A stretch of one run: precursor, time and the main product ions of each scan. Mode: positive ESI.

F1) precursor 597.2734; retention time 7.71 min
117.0955   22
133.9851   26
137.0947   23
184.1740   28
210.0840   23
272.1222   32
279.0939   23
309.1350   23
367.3135   24
374.3080   24
390.8718   29
553.2772   100
554.2771   51
555.2795   35

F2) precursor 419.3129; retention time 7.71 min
193.0820   65
197.0738   64
209.0842   59
235.1739   67
264.0762   61
265.1414   67
276.1259   59
294.2195   61
309.1223   100
326.0812   64
359.1452   64
393.2008   65
401.3211   62
419.3172   68

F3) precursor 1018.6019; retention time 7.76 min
179.0110   11
197.1099   11
261.9198   10
355.7447   12
362.9547   10
385.3663   13
388.2447   100
389.2427   11
389.2836   11
390.2678   10
482.3553   11
572.3595   12
681.2275   10
885.7530   11

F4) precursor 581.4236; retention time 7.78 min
117.0928   69
131.0751   39
137.1365   45
174.1127   100
175.1364   38
187.0889   44
234.9020   42
255.0529   41
293.1481   40
307.1502   46
326.2965   39
344.1509   40
403.1927   44
405.3056   51

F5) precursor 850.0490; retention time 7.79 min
133.0880   26
191.0681   24
237.1035   24
361.2656   21
449.2082   19
461.3537   27
473.2989   22
483.1688   21
487.3339   20
497.3409   19
805.2625   24
807.9928   100
809.0198   51
845.0054   23

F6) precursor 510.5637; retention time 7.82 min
104.1095   23
106.0490   14
149.1290   19
152.0783   15
209.0840   15
215.1363   19
314.2120   15
395.1762   14
396.1937   15
429.1635   15
492.5544   17
493.5510   17
508.3423   18
510.5598   100

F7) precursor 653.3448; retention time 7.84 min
151.0761   13
161.1008   14
163.1179   13
233.1362   13
264.1116   14
323.1889   20
333.1743   16
389.2560   13
575.3184   14
576.3204   33
593.3256   15
635.3345   29
651.3412   14
653.3454   100

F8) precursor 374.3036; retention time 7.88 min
44.9746   20
109.1050   29
123.0824   35
158.0986   24
161.1365   19
179.1431   100
203.1805   20
209.0696   21
237.1434   23
248.1206   20
313.2144   20
321.2414   21
326.2715   21
374.3088   25

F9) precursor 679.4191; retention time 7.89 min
219.1308   29
254.1035   26
283.2118   29
327.1421   29
330.9401   26
351.2058   28
427.3019   26
487.2373   26
545.2520   26
597.9541   27
599.9542   39
676.4016   53
677.3903   29
679.4093   100

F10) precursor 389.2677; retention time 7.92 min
101.0588   26
121.1048   27
132.9938   25
149.0202   39
171.9819   30
206.0587   27
258.1230   34
258.8302   26
263.1613   29
273.1635   31
277.9508   26
309.0226   26
343.1932   100
344.1956   46

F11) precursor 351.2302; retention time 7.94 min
95.0866   94
115.0070   44
119.0860   58
123.1176   51
131.0910   46
137.0945   42
149.1423   56
177.1650   42
179.1427   100
206.0930   55
207.1172   45
243.1700   44
343.1952   46
349.2296   47

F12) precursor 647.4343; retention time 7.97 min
149.0671   9
209.8619   10
281.2191   9
328.2195   11
334.3160   11
335.1390   9
341.1559   9
343.1943   100
344.1982   24
347.1855   12
361.2052   36
362.1968   11
362.2184   12
554.3196   9

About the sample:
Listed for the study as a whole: Acropora, Porites
Instrument: maXis
Material: coral or algae tissue disc
Extract: 70% methanol
Method: maXis qTOF positive mode
Transect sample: A
Setting: Flint island
Study: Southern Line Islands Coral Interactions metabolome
